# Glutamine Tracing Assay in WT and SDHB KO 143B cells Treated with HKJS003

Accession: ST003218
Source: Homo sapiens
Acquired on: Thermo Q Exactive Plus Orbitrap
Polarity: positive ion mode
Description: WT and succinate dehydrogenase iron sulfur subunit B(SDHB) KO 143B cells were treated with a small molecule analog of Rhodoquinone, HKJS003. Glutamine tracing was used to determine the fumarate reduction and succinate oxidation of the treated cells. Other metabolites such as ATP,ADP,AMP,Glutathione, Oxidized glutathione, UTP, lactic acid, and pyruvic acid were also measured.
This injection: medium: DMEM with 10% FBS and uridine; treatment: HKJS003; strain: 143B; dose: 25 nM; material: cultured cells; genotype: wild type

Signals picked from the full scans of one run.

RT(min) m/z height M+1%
6.54 244.094 6.6e4 -
6.54 373.138 6.5e4 -
6.54 341.104 5.3e4 -
6.54 257.074 5.1e4 -
6.54 91.095 5.0e4 -
6.54 227.114 5.0e4 -
6.54 138.066 4.8e4 -
6.54 300.202 4.4e4 -
6.54 227.164 4.1e4 -
6.54 339.264 3.7e4 -
6.54 167.118 3.5e4 -
6.54 155.082 3.3e4 -
6.54 365.207 3.2e4 -
6.54 192.102 2.6e4 -
6.56 222.109 2.1e5 -
6.56 202.043 1.9e5 -
6.56 141.114 1.2e5 -
6.56 257.124 8.3e4 -
6.56 150.058 8.3e4 -
6.56 196.064 6.3e4 -
6.56 118.094 6.1e4 -
6.56 83.086 5.1e4 -
6.56 610.184 5.0e4 -
6.56 270.145 4.0e4 -
6.56 351.144 3.8e4 -
6.59 307.078 4.6e4 -
6.59 383.218 3.9e4 -
6.59 160.133 3.7e4 -
6.59 241.216 3.4e4 -
6.61 118.079 1.6e5 -
6.61 123.081 4.7e4 -
6.61 159.100 3.7e4 -
6.61 280.163 3.6e4 -
6.61 220.926 3.1e4 -
6.63 152.057 2.2e5 -
6.63 166.123 4.1e4 -
6.63 216.160 3.9e4 -
6.63 210.113 2.9e4 -
6.66 284.099 2.2e5 -
6.66 322.055 1.7e5 -
6.66 200.027 5.2e4 -
6.66 324.217 4.1e4 -
6.68 165.051 1.1e5 -
6.68 105.045 9.0e4 -
6.68 113.060 4.2e4 -
6.68 143.154 3.5e4 -
6.71 123.091 1.3e5 -
6.71 149.082 4.9e4 -
6.71 251.201 4.4e4 -
6.71 124.044 4.2e4 -
6.71 248.027 3.6e4 -
6.73 156.102 2.0e5 -
6.73 166.049 1.4e5 -
6.73 116.057 9.1e4 -
6.73 220.093 7.7e4 -
6.73 161.032 6.0e4 -
6.73 208.133 5.7e4 -
6.73 132.166 4.6e4 -
6.73 144.175 4.4e4 -
6.73 163.098 4.2e4 -
6.73 269.248 3.7e4 -
6.75 116.063 2.2e5 -
6.75 116.079 1.8e5 -
6.75 165.052 1.8e5 -
6.75 112.113 1.7e5 -
6.75 116.083 1.2e5 -
6.75 122.076 1.0e5 -
6.75 759.223 9.1e4 -
6.75 154.027 7.2e4 -
6.75 209.154 7.1e4 -
6.75 145.097 6.2e4 -
6.75 115.095 6.1e4 -
6.75 319.055 5.8e4 -
6.75 206.191 5.0e4 -
6.75 377.229 4.8e4 -
6.75 100.040 4.1e4 -
6.75 72.045 4.1e4 -
6.75 303.094 3.6e4 -
6.78 203.223 9.2e4 -
6.78 94.046 8.3e4 -
6.78 160.107 6.8e4 -
6.78 139.988 6.3e4 -
6.78 332.175 6.3e4 -
6.78 220.170 6.2e4 -
6.78 152.082 5.8e4 -
6.78 107.049 5.3e4 -
6.78 368.107 5.0e4 -
6.78 182.118 4.2e4 -
6.78 202.108 4.1e4 -
6.78 105.070 4.0e4 -
6.78 200.201 3.3e4 -
6.80 138.053 3.4e5 -
6.80 163.111 2.5e5 -
6.80 225.132 2.1e5 -
6.80 203.139 1.9e5 -
6.80 124.089 1.8e5 -
6.80 143.069 1.4e5 -
6.80 126.103 6.6e4 -
6.80 136.112 6.2e4 -
6.80 138.103 5.8e4 -
6.80 178.119 5.7e4 -
6.80 109.065 5.1e4 -
6.80 231.134 4.8e4 -
6.80 360.141 4.5e4 -
6.80 275.104 3.9e4 -
6.83 211.105 2.1e5 -
6.83 144.066 1.6e5 -
6.83 132.081 9.5e4 -
6.83 163.054 9.1e4 -
6.83 194.048 7.8e4 -
6.83 160.097 7.7e4 -
6.83 191.130 6.8e4 -
6.83 267.072 6.8e4 -
6.83 160.076 5.6e4 -
6.83 171.090 4.0e4 -
6.83 149.096 3.7e4 -
6.83 150.128 3.6e4 -
6.85 95.050 2.7e5 -
6.85 183.079 1.9e5 -
6.85 121.065 1.6e5 -
6.85 327.159 1.6e5 -
6.85 73.076 1.5e5 -
6.85 437.133 1.1e5 -
6.85 252.048 1.0e5 -
6.85 108.081 7.9e4 -
6.85 139.087 7.8e4 -
6.85 121.101 7.7e4 -
6.85 137.060 7.3e4 -
6.85 227.079 7.1e4 -
6.85 181.122 7.1e4 -
6.85 183.089 6.0e4 -
6.85 333.172 5.3e4 -
6.85 168.139 4.7e4 -
6.85 186.113 4.5e4 -
6.85 121.130 3.9e4 -
6.87 118.066 2.7e5 -
6.87 204.063 2.6e5 -
6.87 242.019 1.7e5 -
6.87 223.108 1.2e5 -
6.87 251.054 1.0e5 -
6.87 85.077 8.1e4 -
6.87 193.095 7.5e4 -
6.87 220.037 6.3e4 -
6.87 122.091 6.1e4 -
6.87 192.074 6.0e4 -
6.87 313.322 5.9e4 -
6.87 199.133 5.7e4 -
6.87 115.051 5.6e4 -
6.87 164.107 5.4e4 -
6.87 178.159 4.5e4 -
6.87 206.081 4.0e4 -
6.87 159.100 3.7e4 -
6.90 241.155 3.1e5 -
6.90 140.986 9.4e4 -
6.90 363.090 9.3e4 -
6.90 154.098 6.2e4 -
6.90 133.061 5.1e4 -
6.90 327.130 3.7e4 -
6.92 429.101 1.3e5 -
6.92 164.071 8.0e4 -
6.92 146.154 7.7e4 -
6.92 182.092 5.0e4 -
6.92 263.133 4.8e4 -
6.95 288.203 1.4e5 -
6.95 286.104 1.1e5 -
6.95 260.197 4.4e4 -
6.95 324.217 4.0e4 -
6.95 138.103 3.8e4 -
6.95 147.162 3.8e4 -
6.95 237.185 3.7e4 -
6.95 687.203 3.2e4 -
6.97 169.097 4.6e4 -
6.97 167.093 3.5e4 -
6.97 150.059 3.3e4 -
6.97 385.179 2.8e4 -
6.99 248.027 1.8e5 -
6.99 74.095 8.6e4 -
6.99 285.070 8.4e4 -
6.99 264.001 6.2e4 -
6.99 343.234 5.0e4 -
6.99 284.036 4.8e4 -
6.99 269.248 4.1e4 -
6.99 220.926 3.7e4 -
6.99 332.010 3.6e4 -
6.99 188.129 3.2e4 -
6.99 288.020 2.8e4 -
7.02 120.091 5.4e4 -
7.02 118.091 5.3e4 -
7.02 154.990 4.2e4 -
7.02 550.629 4.1e4 -
7.02 115.070 4.0e4 -
7.02 232.170 3.5e4 -
7.02 84.064 3.3e4 -
7.02 148.087 2.7e4 -
7.04 125.038 1.5e5 -
7.04 124.041 1.3e5 -
7.04 151.035 1.1e5 -
7.04 168.946 5.3e4 -
7.07 89.108 7.5e4 -
7.07 82.066 6.7e4 -
7.07 78.956 5.0e4 -
7.07 234.918 4.4e4 -
7.07 160.902 4.2e4 -
7.07 536.374 3.6e4 -
7.07 163.123 3.5e4 -
7.07 161.092 3.4e4 -
7.07 274.057 2.7e4 -
7.09 156.991 3.0e5 -
7.09 157.989 2.3e5 -
7.09 229.155 1.6e5 -
7.09 199.015 1.4e5 -
7.09 186.944 9.7e4 -
7.09 122.007 9.7e4 -
7.09 97.992 7.8e4 -
7.09 181.009 7.0e4 -
7.09 120.973 6.7e4 -
7.09 198.017 5.5e4 -
7.09 180.045 4.4e4 -
7.09 368.425 4.1e4 -
7.09 132.166 4.1e4 -
7.09 74.101 4.0e4 -
7.09 216.160 2.7e4 -
7.11 144.928 2.9e5 -
7.11 129.139 2.7e5 -
7.11 158.986 1.1e5 -
7.11 141.051 1.0e5 -
7.11 166.065 9.3e4 -
7.11 220.206 3.9e4 -
7.11 174.113 3.5e4 -
7.11 393.298 3.3e4 -
7.11 275.091 3.0e4 -
7.11 149.096 2.4e4 -
7.11 212.165 2.2e4 -
7.14 139.018 2.5e5 -
7.14 212.033 7.1e4 -
7.14 146.093 6.0e4 -
7.14 131.156 4.7e4 -
7.14 236.165 3.9e4 -
7.16 162.105 1.2e5 -
7.16 118.082 5.4e4 -
7.16 140.068 3.7e4 -
7.16 115.964 3.1e4 -
7.16 188.107 2.3e4 -
7.19 96.081 3.2e5 -
7.19 173.092 3.1e5 -
7.19 255.135 6.2e4 -
7.19 101.116 4.9e4 -
7.19 424.363 4.0e4 -
7.19 218.028 3.5e4 -
7.21 213.124 9.0e4 -
7.21 178.109 8.9e4 -
7.21 163.110 6.0e4 -
7.21 177.051 4.9e4 -
7.21 314.269 4.1e4 -
7.21 300.202 3.9e4 -
7.21 177.001 3.8e4 -
7.21 165.103 3.6e4 -
7.21 211.200 3.6e4 -
7.21 174.089 3.6e4 -
7.21 155.107 3.5e4 -
7.21 243.109 3.2e4 -
7.21 244.129 3.1e4 -
7.21 237.196 2.6e4 -
7.23 197.090 1.5e5 -
7.23 274.188 1.5e5 -
7.23 179.106 8.2e4 -
7.23 148.043 7.6e4 -
7.23 560.471 6.3e4 -
7.23 82.014 4.8e4 -
7.23 87.045 4.7e4 -
7.23 339.264 4.3e4 -
7.23 163.098 4.0e4 -
7.23 219.027 4.0e4 -
7.23 220.170 3.7e4 -
7.23 337.144 3.6e4 -
7.23 108.056 3.6e4 -
7.23 167.016 3.2e4 -
7.23 194.154 3.1e4 -
7.23 196.133 3.0e4 -
7.23 97.065 2.8e4 -
7.26 210.017 2.4e5 -
7.26 284.197 1.1e5 -
7.26 96.922 8.2e4 -
7.26 198.089 8.0e4 -
7.26 385.129 6.4e4 -
7.26 130.164 6.1e4 -
7.26 225.991 5.8e4 -
7.26 147.022 5.3e4 -
7.26 83.086 4.9e4 -
7.26 75.027 4.5e4 -
7.26 186.124 4.4e4 -
7.26 253.143 4.3e4 -
7.26 294.033 3.6e4 -
7.26 210.113 3.3e4 -
7.26 810.133 3.1e4 -
7.26 154.134 3.1e4 -
7.26 190.032 3.0e4 -
7.26 538.390 3.0e4 -
7.28 82.946 1.1e5 -
7.28 292.036 9.9e4 -
7.28 251.140 7.8e4 -
7.28 184.030 5.8e4 -
7.28 280.043 4.1e4 -
7.28 172.147 4.1e4 -
7.28 113.060 3.8e4 -
7.28 296.976 3.8e4 -
7.28 204.009 3.6e4 -
7.28 100.040 3.6e4 -
7.28 708.512 3.2e4 -
7.28 167.118 3.2e4 -
7.28 113.091 3.1e4 -
7.28 219.072 2.9e4 -
7.28 184.133 2.8e4 -
7.31 80.948 3.1e5 -
7.31 149.027 2.2e5 -
7.31 73.077 2.0e5 -
7.31 167.154 1.5e5 -
7.31 192.175 4.7e4 -
7.31 344.228 4.5e4 -
7.31 313.176 4.1e4 -
7.31 149.082 3.5e4 -
7.31 185.129 3.4e4 -
7.31 150.128 3.3e4 -
7.31 96.056 3.1e4 -
7.31 658.510 3.1e4 -
7.31 142.098 3.1e4 -
7.31 110.097 2.9e4 -
7.31 143.004 2.9e4 -
7.31 158.137 2.4e4 -
7.33 105.045 7.8e4 -
7.33 126.067 7.2e4 -
7.33 121.975 6.3e4 -
7.33 138.907 5.2e4 -
7.33 121.101 4.2e4 -
7.33 166.046 4.1e4 -
7.33 123.092 3.8e4 -
7.33 105.074 3.6e4 -
7.36 286.130 1.0e5 -
7.36 226.129 5.2e4 -
7.36 104.024 4.7e4 -
7.36 247.129 4.0e4 -
7.36 97.040 3.9e4 -
7.36 180.087 3.9e4 -
7.36 215.984 3.4e4 -
7.36 168.102 3.2e4 -
7.36 224.113 3.0e4 -
7.38 291.022 2.0e5 -
7.38 277.090 9.9e4 -
7.38 344.091 8.1e4 -
7.38 143.045 6.1e4 -
7.38 257.154 5.5e4 -
7.38 234.185 3.6e4 -
7.38 150.059 3.4e4 -
7.38 98.919 2.7e4 -
7.38 200.128 2.5e4 -
7.40 148.097 1.6e5 -
7.40 182.033 1.1e5 -
7.40 292.116 9.6e4 -
7.40 203.103 8.4e4 -
7.40 246.181 8.1e4 -
7.40 98.985 8.0e4 -
7.40 173.021 7.4e4 -
7.40 348.981 5.5e4 -
7.40 306.996 4.3e4 -
7.40 215.158 4.2e4 -
7.40 153.066 2.5e4 -
7.43 168.077 3.3e5 -
7.43 212.105 6.8e4 -
7.43 196.007 6.0e4 -
7.43 140.011 5.9e4 -
7.43 294.066 4.6e4 -
7.43 366.082 2.4e4 -
7.45 156.984 8.3e4 -
7.45 739.102 4.2e4 -
7.45 365.207 3.4e4 -
7.45 126.078 3.2e4 -
7.45 75.103 3.1e4 -
7.45 275.853 2.3e4 -
7.48 300.166 1.5e5 -
7.48 255.108 5.1e4 -
7.48 289.049 5.0e4 -
7.48 254.070 4.3e4 -
7.48 272.134 4.2e4 -
7.48 614.484 3.8e4 -
7.48 200.962 3.6e4 -
7.48 154.980 3.3e4 -
7.48 217.894 2.7e4 -
7.50 222.117 7.2e4 -
7.50 186.076 7.1e4 -
7.50 741.098 4.6e4 -
7.50 743.095 3.6e4 -
7.50 761.220 3.3e4 -
7.50 206.103 3.1e4 -
7.52 446.054 1.9e5 -
7.52 501.055 1.2e5 -
7.52 179.041 1.1e5 -
7.52 336.053 1.1e5 -
7.52 198.011 9.6e4 -
7.52 285.047 7.7e4 -
7.52 442.060 7.5e4 -
